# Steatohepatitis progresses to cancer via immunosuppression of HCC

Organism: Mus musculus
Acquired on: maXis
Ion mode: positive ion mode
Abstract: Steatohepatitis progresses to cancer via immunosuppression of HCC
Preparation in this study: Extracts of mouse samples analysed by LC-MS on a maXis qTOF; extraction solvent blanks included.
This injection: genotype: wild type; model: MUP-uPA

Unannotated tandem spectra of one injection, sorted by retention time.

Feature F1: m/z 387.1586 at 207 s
134.0951	7
145.8413	5
162.0875	4
166.0951	6
169.0600	4
180.1002	100
181.1052	18
228.1333	6
237.1620	7
254.0770	5
257.0553	5
269.0899	5
273.1260	5
283.1168	5
288.7045	6
303.1702	6
304.1659	7
305.1342	5
305.1812	26
306.1487	5
306.1900	7
341.1119	5
343.2010	4
344.2066	5
365.1313	8
367.0854	4
378.1777	6
385.2363	6

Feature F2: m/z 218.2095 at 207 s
108.0880	6
125.0262	5
127.0033	4
131.0005	8
140.0008	4
140.1166	3
158.0159	4
159.0855	4
195.0129	7
199.0227	4
207.9396	5
218.2109	100

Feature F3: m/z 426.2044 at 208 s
126.0915	6
180.1011	100
181.1041	16
305.1849	91
306.1874	8
350.0425	4

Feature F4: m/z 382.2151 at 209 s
89.0582	8
133.0855	7
158.9596	7
180.1004	100
181.1035	10
184.9890	9
218.0839	8
221.1419	9
235.1560	8
247.0992	11
263.0714	8
281.9915	7
303.9483	7
305.1789	36
309.0675	11
311.1914	7
325.1642	11
331.2174	19
336.3297	8
338.9314	7
339.0984	7
339.2191	7
340.9713	7
357.2266	13
369.9352	12
371.9624	8
380.2418	7
380.3224	7

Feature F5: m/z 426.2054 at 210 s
91.0807	8
121.0839	13
127.0910	9
138.0949	12
141.0740	12
180.1023	100
181.1022	22
204.9963	8
206.9450	8
212.1113	8
229.0737	11
239.0670	9
283.1268	9
292.9261	8
305.1847	54
318.1227	8
328.6858	11
333.6995	8
342.0523	15
343.1674	8
343.2060	9
361.1547	10
363.0768	10
402.2102	8
406.2747	17
407.1647	10
419.1803	9
424.0458	14

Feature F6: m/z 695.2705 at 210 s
158.1183	5
285.1722	8
286.1616	9
289.0565	6
329.1521	6
340.2184	5
343.1617	19
344.1702	34
393.1120	8
397.2133	6
401.1470	5
403.0932	6
405.1084	25
408.2703	5
427.0855	5
470.2682	11
482.6741	5
517.6603	5
570.1470	7
570.1852	32
571.1876	13
572.0358	5
572.1861	6
573.3026	6
593.8370	9
673.2816	10
693.5154	7
695.2734	100

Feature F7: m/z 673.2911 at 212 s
86.0596	3
271.1455	5
272.1511	3
283.1510	3
285.1595	7
343.1659	27
344.1726	60
345.1770	11
396.2262	2
410.2542	2
469.2606	9
471.2640	2
527.0923	3
548.2029	8
549.2192	6
673.2906	100

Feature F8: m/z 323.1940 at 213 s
115.0751	12
117.9020	11
124.0756	10
133.1020	9
135.1158	11
138.0948	25
163.0281	9
168.0997	100
180.0991	50
203.9495	10
206.0321	11
208.9728	10
224.1653	11
229.1303	11
231.0677	10
246.1346	11
249.1089	10
254.0216	9
258.9248	11
260.0223	9
271.1555	14
276.0241	14
289.1264	11
301.1596	14
305.0898	13
305.1338	9
305.1847	71
310.0504	14

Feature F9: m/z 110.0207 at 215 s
77.0033	12
86.0086	35
87.0036	29
96.0090	100
99.0139	25
99.9448	9
105.0114	16
110.0226	13

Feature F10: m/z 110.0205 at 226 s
78.0007	17
87.0046	100
90.9413	8
91.9078	11
96.0087	15
97.0096	23
98.0137	14
99.0665	6
99.1148	6
99.9457	11

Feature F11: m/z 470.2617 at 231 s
95.0900	21
124.0763	38
162.0923	19
163.0524	18
166.0898	23
180.1058	28
189.1049	17
210.9540	17
263.1013	24
263.1256	22
271.1484	28
272.1469	23
277.2197	32
278.2173	27
282.1116	19
287.1735	35
318.9813	24
337.1866	26
338.9345	17
344.1710	34
345.1779	100
346.1592	23
349.1623	18
355.2733	21
413.2990	18
433.3492	28
448.1297	23
451.2733	20

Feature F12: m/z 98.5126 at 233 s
86.0070	19
87.0057	62
96.0080	100

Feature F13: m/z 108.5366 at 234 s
87.0034	42
95.0182	11
96.0107	29
97.5132	16
98.5128	100

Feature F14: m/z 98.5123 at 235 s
74.9768	26
78.0009	36
86.9930	36
87.0064	100
90.9502	33
95.0327	32
96.0072	60

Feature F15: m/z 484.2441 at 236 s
99.9952	6
239.1249	9
253.1316	7
269.1179	5
281.9248	4
286.1374	6
295.2231	7
299.1418	7
310.9290	4
322.0721	4
333.2432	5
359.0757	4
359.1584	100
360.1594	18
403.2436	4
429.2519	5
445.2871	6
463.1173	4
484.2412	75

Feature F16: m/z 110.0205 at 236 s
87.0042	100
90.9508	21
96.0061	36
98.0161	16
98.9761	14
99.0129	14
99.9500	15
106.0171	14
110.0206	26

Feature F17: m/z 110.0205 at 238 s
87.0045	100
95.0130	13
96.0095	69
99.0147	26

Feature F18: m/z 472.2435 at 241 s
120.0770	4
150.0578	5
168.0667	9
180.1015	69
181.1051	10
211.0652	5
229.0729	6
230.0777	3
256.0980	3
287.1163	4
291.1810	3
303.1694	45
304.1650	5
320.0236	3
323.2427	3
333.1686	5
347.1601	41
348.1574	7
351.1890	11
362.1882	4
369.1965	4
420.1954	3
422.0849	3
433.1617	5
451.1705	25
452.1703	6
453.2107	4
472.2462	100

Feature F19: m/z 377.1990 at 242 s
86.0980	10
99.0793	25
121.0987	11
124.0768	11
140.0792	12
147.1180	23
151.1122	42
159.1103	13
161.1303	22
163.1096	19
176.9698	11
179.1453	22
189.1061	19
210.9498	11
241.1749	13
248.0916	12
273.0825	14
275.1941	11
277.2172	100
278.2196	42
295.2268	73
314.1522	14
341.1234	13
341.2423	12
347.1395	13
357.1748	19
359.1926	36
375.1767	20

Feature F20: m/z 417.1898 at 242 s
126.0309	9
134.9951	9
172.1321	9
180.1021	16
195.0978	20
216.1378	10
283.1039	9
291.0994	13
295.1887	11
296.1107	9
298.1987	12
301.2255	13
302.2117	12
305.1793	11
310.8845	12
314.9380	10
318.1975	11
319.2226	100
320.2343	11
326.9637	8
335.2215	12
337.2036	9
357.1200	11
373.2272	11
389.2965	8
395.1912	8
399.1761	24
417.1856	41

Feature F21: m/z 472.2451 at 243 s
180.1018	29
181.1025	11
207.0675	7
211.0626	10
229.0738	10
247.0823	10
273.1096	6
276.0800	8
296.2102	6
301.1735	9
303.1706	9
332.1609	6
333.1737	16
347.1558	14
348.1591	6
351.1827	38
369.1980	6
387.1991	7
394.1465	6
416.9720	7
433.1591	11
434.1621	7
435.1424	7
451.1671	100
452.1692	15
453.1695	11
470.2652	14
472.2512	39

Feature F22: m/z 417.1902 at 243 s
86.0013	12
88.0392	10
95.0878	12
115.0742	9
157.1197	9
187.0392	12
195.0849	9
213.9489	11
231.1102	10
265.1802	9
269.1738	11
299.1939	20
301.2064	32
305.1900	9
317.2087	15
318.1874	10
319.1913	11
319.2231	100
330.3918	10
337.2068	11
353.2293	17
362.2362	9
374.8436	15
380.1282	17
399.1873	22
401.2011	14
415.2848	14
417.1861	28

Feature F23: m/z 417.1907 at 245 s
93.0753	8
117.0712	7
127.1487	7
165.0966	9
181.0562	8
218.1559	9
238.1740	7
242.0358	6
246.0713	7
253.1901	7
301.2135	16
311.1361	6
313.1925	7
317.2085	25
319.2246	100
320.2325	11
325.6711	7
328.1121	7
335.2226	13
353.0627	9
364.0796	8
373.0518	9
395.1220	12
397.1642	15
401.1885	10
411.0355	7
415.0125	9
415.2037	15

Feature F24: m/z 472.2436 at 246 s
124.0765	7
129.0924	8
150.0582	7
168.0656	18
169.0741	10
180.1017	100
181.0509	7
229.0745	12
239.0971	11
247.0789	24
266.1563	8
272.2096	9
277.2085	9
295.1995	8
295.2278	8
303.1703	32
304.1716	9
325.1495	8
347.1597	51
349.1629	9
351.1805	15
369.1993	13
387.2095	9
433.1604	14
451.1678	78
452.1734	13
454.2068	8
472.2468	86

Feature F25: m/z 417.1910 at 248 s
123.0821	19
126.0640	13
126.0919	12
144.1172	14
171.0707	14
184.1350	18
195.0995	37
213.1602	12
230.1232	11
230.1942	20
234.1767	15
261.0730	14
263.1459	11
288.1447	14
317.1596	15
319.1375	13
319.2220	26
320.2310	21
326.1627	12
329.0827	11
335.2117	32
353.2390	23
360.1325	12
381.2427	11
399.1763	24
404.1300	18
415.2291	12
417.1913	100

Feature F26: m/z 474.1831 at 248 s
125.0956	10
180.0999	96
181.0505	11
181.1050	12
185.0470	11
192.0629	10
229.0734	42
247.0795	32
257.0677	11
258.0801	15
295.1289	12
305.1841	12
326.1527	18
333.1724	12
346.9754	11
351.1815	26
353.2004	11
369.1848	20
376.1866	11
381.1391	16
387.1963	24
389.2054	10
433.1550	12
442.0039	10
451.1665	100
452.1724	25
453.1611	13
472.2426	29

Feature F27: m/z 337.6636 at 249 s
83.0866	12
126.0913	14
180.0694	4
224.0594	7
242.0706	5
323.1065	5
326.1580	100
326.6597	47
327.1595	5

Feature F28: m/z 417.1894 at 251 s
124.0152	5
125.0235	7
125.0797	5
195.0992	10
251.1576	5
279.1226	5
281.2335	5
301.2077	8
303.0348	9
304.0435	5
317.2088	37
318.1108	5
318.2142	10
319.2185	100
329.2441	5
331.9967	5
335.1867	6
335.2155	6
342.2281	5
343.1274	5
351.1763	5
353.2350	10
399.1845	42
400.1519	6
400.1826	11
408.2268	7
415.2029	9
417.1938	29

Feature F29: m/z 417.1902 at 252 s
93.0558	7
125.0674	5
195.0984	6
267.0519	6
267.1635	6
269.1475	7
290.0385	5
291.2033	6
297.1093	5
301.1696	5
301.2122	32
302.2139	19
317.2073	46
319.2238	100
320.2295	34
331.1423	8
335.2219	21
343.0692	5
353.2201	11
358.2376	5
359.0471	6
382.1621	6
387.1570	5
397.2433	5
399.1831	22
399.2584	5
400.1936	6
417.1882	17

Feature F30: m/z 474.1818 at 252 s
99.0818	5
225.0698	6
235.1033	6
241.1093	5
253.1088	5
255.0889	7
264.1026	4
271.1205	16
287.1123	6
333.1707	8
351.1839	37
352.1864	10
369.1982	24
374.4324	4
379.1385	4
379.9885	4
387.1938	6
433.1595	33
451.1682	100
452.1764	11
453.1540	7
454.1780	6

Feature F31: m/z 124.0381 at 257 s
80.0125	2
80.0503	4
84.9618	5
100.0351	4
124.0376	100

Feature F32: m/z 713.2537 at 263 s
134.0982	11
166.0860	7
180.0798	7
180.0992	26
181.1036	16
243.9921	6
262.9995	7
280.0165	17
287.0960	8
305.1884	19
383.0954	8
396.1045	8
397.0685	7
409.0748	15
410.0762	6
412.0735	9
421.0569	19
427.0839	30
439.0876	36
449.0286	7
449.0647	7
466.1085	6
470.6519	8
524.4059	8
540.6864	7
652.1082	6
684.1585	7
713.2542	100

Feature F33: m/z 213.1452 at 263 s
83.0214	7
84.0146	6
84.9520	6
98.0634	7
111.0447	6
130.0812	7
130.9615	6
132.9540	8
146.0334	5
150.9687	7
157.0478	8
162.0074	7
167.0081	11
174.1192	7
175.9748	8
189.9710	17
190.0154	5
190.9778	6
191.9673	4
195.8358	6
209.9740	6
213.1443	100

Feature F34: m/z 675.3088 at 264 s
121.0913	7
180.0745	4
180.1002	83
181.1035	15
190.0936	4
253.1358	4
305.1873	6
308.1476	5
321.2140	4
356.0599	5
383.1248	100
384.1305	19
385.2198	5
470.2677	22
471.2719	8
479.9910	4
494.5548	5
526.9451	5
545.0660	5
567.4970	4
588.0727	5
597.6987	4
616.3684	4
629.7935	5
663.1862	4
664.5850	5
671.3273	4
675.3086	50

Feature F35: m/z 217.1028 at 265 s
113.9625	10
130.9960	18
143.9951	6
146.9981	6
151.9809	11
157.0084	13
158.0149	6
165.0033	10
174.0658	14
174.1039	8
177.0097	19
181.1262	6
193.1023	9
193.1357	12
195.9438	7
200.2007	7
209.1623	15
212.9728	9
217.1033	100

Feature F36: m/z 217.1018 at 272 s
125.0361	8
132.9569	9
134.9602	10
143.0260	13
146.0409	9
146.9754	8
149.0144	11
151.9344	6
154.9893	5
157.0268	4
157.0562	10
164.1100	8
173.9825	7
174.9482	9
174.9673	12
175.1178	10
175.9742	8
176.9546	6
177.0149	7
188.9650	4
191.9691	6
195.0210	26
202.1365	8
207.1317	9
217.1058	100

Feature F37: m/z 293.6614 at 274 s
95.0846	53
105.0511	49
119.0829	42
121.0629	44
140.0504	40
145.1016	65
149.1009	43
168.0699	50
183.0519	42
185.0452	44
189.1104	47
192.1112	42
196.0984	94
214.1083	39
217.1234	40
223.1155	100
227.1234	49
235.1299	43
241.1245	79
244.1341	92
250.1386	72
253.1274	53
262.1401	74
272.1284	92
277.1110	49
277.2142	76
283.2540	49
290.7077	49

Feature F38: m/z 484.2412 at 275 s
143.0917	7
180.1049	7
193.9969	4
253.1352	5
271.1434	11
299.1335	5
303.1711	8
330.1641	4
331.1690	9
338.8971	4
341.1485	5
359.0966	4
359.1602	100
360.1642	19
396.1146	5
410.1000	5
467.1117	4
482.2304	4
484.2425	35

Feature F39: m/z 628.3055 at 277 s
132.0409	8
146.0518	8
166.0845	7
180.0989	22
202.0810	15
204.0608	20
219.8355	6
220.0237	11
226.0358	9
238.0403	7
303.1227	9
303.1688	29
325.1523	28
326.1527	8
327.1349	46
327.1709	7
328.1504	6
329.1456	100
330.1481	24
332.0515	7
345.1095	6
363.1172	7
383.1406	7
500.2290	11
506.2198	8
521.1829	7
625.3318	9
628.3030	22

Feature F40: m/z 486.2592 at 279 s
121.0869	13
149.0091	11
152.0690	52
153.0769	14
166.0953	10
168.1003	27
180.1006	100
194.0806	48
252.9289	10
264.9734	11
279.0960	10
291.1521	10
293.1777	16
296.1792	9
305.1851	38
331.1228	13
337.1041	12
343.1075	12
357.1469	10
359.1606	13
369.2144	10
400.6673	11
439.1837	11
447.2751	13
470.7802	9
483.2953	17
483.7111	14
486.2592	87

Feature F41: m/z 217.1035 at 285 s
80.9475	7
113.9664	13
118.0470	14
139.9998	10
158.0202	9
164.9812	17
172.0557	17
173.9844	11
174.9548	16
176.0243	13
176.9745	7
177.0050	10
177.0596	7
183.0238	10
193.0318	8
201.1437	11
210.9892	5
211.9609	9
213.0437	13
217.1048	100

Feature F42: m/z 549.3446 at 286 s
115.9592	4
175.9885	3
223.0119	3
227.1516	5
229.9234	4
271.1458	6
285.1608	3
299.1746	41
300.1503	5
300.1831	51
301.1873	13
368.0880	3
387.0879	3
421.7552	3
424.2561	20
425.2658	16
426.2712	5
428.0619	4
511.3156	3
519.5048	4
526.5167	14
526.9867	7
527.3569	3
529.0297	3
531.4916	3
536.9977	5
547.3597	5
549.3444	100

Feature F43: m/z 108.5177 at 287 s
82.9940	12
96.0076	10
97.5122	25
98.5127	100
106.5169	12

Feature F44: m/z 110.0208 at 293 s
86.0046	16
87.0058	100
88.0227	11
95.0143	12
96.0094	10
99.0143	50
99.0353	13
100.0000	12

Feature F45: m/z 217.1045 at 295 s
99.9855	9
125.0393	8
131.0039	4
138.9985	9
152.9612	9
155.9731	3
173.9837	13
175.1260	11
175.9336	6
176.9639	5
176.9988	6
184.0921	7
186.9845	5
193.0005	4
195.9940	5
204.0658	11
207.1289	5
209.9789	4
217.1030	100

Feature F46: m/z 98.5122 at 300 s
87.0046	100
88.0215	69
92.0044	37
96.0102	37

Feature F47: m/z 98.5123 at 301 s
86.5063	11
87.0038	22
88.5220	14
89.5061	12
90.0902	9
96.5300	13
98.5117	100

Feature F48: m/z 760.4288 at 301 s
201.1042	6
245.9728	7
252.9743	5
299.1847	8
303.0163	7
305.1896	6
336.1470	5
343.1646	100
344.1623	20
367.3176	6
376.2188	5
380.0614	8
466.2306	14
468.2499	28
469.2677	9
523.2306	6
524.8722	5
553.5342	6
601.2572	6
630.2944	6
633.4067	5
640.1277	6
665.2683	6
679.0435	7
702.8582	7
745.4579	5
758.4080	7
760.4272	61

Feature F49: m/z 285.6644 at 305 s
81.0694	11
111.0563	9
132.0925	10
147.1130	11
152.0902	11
161.1315	20
171.0759	9
187.0935	11
197.1113	11
200.1095	9
203.0986	14
206.1133	40
215.1198	50
224.1229	100
229.0759	12
233.1295	35
242.1317	77
251.1409	60
254.1424	14
260.1478	66
263.0027	10
263.1496	47
267.2122	12
269.1492	18
271.1238	14
272.1552	93
274.1534	88
283.1639	34

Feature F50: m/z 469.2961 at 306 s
145.1026	30
181.1266	21
249.1757	18
325.1208	21
355.2672	71
373.2766	28
375.2748	29
401.7620	20
410.7610	48
411.2184	52
411.2534	21
419.2656	87
419.7640	26
428.2679	34
428.7775	21
429.2296	25
431.2801	30
437.2773	24
446.2770	100
446.7828	38
447.2311	41
448.2367	25
448.7812	46
457.7341	22
457.7827	68
458.2920	34
465.2464	36
466.2543	24

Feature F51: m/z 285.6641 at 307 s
81.0714	18
114.9797	28
164.0821	17
176.0767	23
177.1336	19
181.0608	25
197.1087	20
200.9578	21
206.1112	38
209.1126	21
215.1209	29
216.1192	19
219.0683	19
224.1235	100
227.1307	29
230.1358	18
233.1280	45
238.0768	18
242.1323	52
245.1915	18
251.1412	38
251.1707	19
260.1479	25
267.2056	18
269.1039	23
272.1498	41
274.1600	42
275.1524	28
